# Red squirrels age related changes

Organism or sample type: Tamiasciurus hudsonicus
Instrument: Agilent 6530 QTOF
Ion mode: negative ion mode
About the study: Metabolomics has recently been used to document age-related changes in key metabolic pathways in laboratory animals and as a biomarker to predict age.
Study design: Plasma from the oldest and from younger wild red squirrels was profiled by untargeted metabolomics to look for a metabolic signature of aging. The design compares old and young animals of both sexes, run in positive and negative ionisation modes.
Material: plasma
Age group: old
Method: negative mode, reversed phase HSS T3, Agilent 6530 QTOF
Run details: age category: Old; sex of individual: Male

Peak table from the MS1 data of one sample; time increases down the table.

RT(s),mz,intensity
1164,854.527,5.7e3
1164,516.225,1.5e3
1165,541.167,2.3e3
1165,567.176,2.3e3
1165,475.195,6.1e3
1165,641.178,1.3e3
1165,131.944,1.3e3
1166,495.177,7.2e3
1166,399.203,7.2e3
1166,537.143,4.5e3
1166,573.192,4.4e3
1166,897.424,4.4e3
1166,563.163,2.2e3
1166,179.055,1.4e3
1166,459.201,1.3e3
1167,241.180,1.7e3
1168,316.198,2.6e3
1168,383.184,2.4e3
1168,621.329,1.6e3
1169,333.207,5.1e3
1170,430.281,6.5e3
1170,523.327,1.4e3
1170,129.936,1.4e3
1170,463.212,1.3e3
1171,134.893,2.8e3
1171,405.265,5.3e3
1171,375.203,5.0e3
1172,605.296,2.0e3
1173,627.374,3.0e3
1173,287.611,1.5e3
1173,625.356,1.6e3
1173,134.864,1.5e3
1174,546.297,2.9e3
1174,280.622,1.3e3
1175,611.346,1.4e3
1175,335.223,4.4e3
1176,637.360,3.2e3
1176,406.194,1.6e3
1176,247.082,1.3e3
1177,315.254,4.0e3
